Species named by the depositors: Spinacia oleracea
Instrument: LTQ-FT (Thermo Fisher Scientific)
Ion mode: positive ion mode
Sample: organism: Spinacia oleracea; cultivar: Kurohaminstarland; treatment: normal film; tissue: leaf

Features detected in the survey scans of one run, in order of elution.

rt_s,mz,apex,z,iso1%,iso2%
372,502.602,8.8e3,-,-,-
376,204.087,9.2e3,-,-,-
380,381.080,2.6e4,-,-,-
380,376.039,2.2e4,-,-,-
380,361.134,1.9e4,-,-,-
380,723.197,1.7e4,-,-,-
380,384.150,1.7e4,-,-,-
380,108.372,1.1e4,-,-,-
380,342.140,8.4e3,-,-,-
380,380.032,7.9e3,-,-,-
380,543.133,7.6e3,-,-,-
382,235.181,1.4e4,-,-,-
382,564.214,1.4e4,-,-,-
382,219.027,8.1e3,-,-,-
388,269.809,3.1e4,-,-,-
389,614.230,2.5e4,-,-,-
389,359.739,2.5e4,-,-,-
389,325.207,2.0e4,-,-,-
389,368.551,1.7e4,-,-,-
389,223.448,1.6e4,-,-,-
391,502.571,3.2e4,-,-,-
391,269.787,3.0e4,-,-,-
391,223.445,2.9e4,-,-,-
391,325.197,2.6e4,-,-,-
391,502.606,2.3e4,-,-,-
391,117.583,2.0e4,-,-,-
393,359.748,2.8e4,-,-,-
393,825.011,2.4e4,-,-,-
394,552.866,1.6e4,-,-,-
398,394.902,2.8e4,-,-,-
400,495.115,1.8e4,-,-,-
401,285.118,1.1e4,-,-,-
403,1407.430,2.8e4,-,-,-
403,1105.636,2.4e4,-,-,-
403,425.259,2.0e4,-,-,-
403,425.250,1.9e4,-,-,-
403,394.875,1.7e4,-,-,-
403,368.548,1.1e4,-,-,-
403,723.174,1.0e4,-,-,-
403,345.514,7.8e3,-,-,-
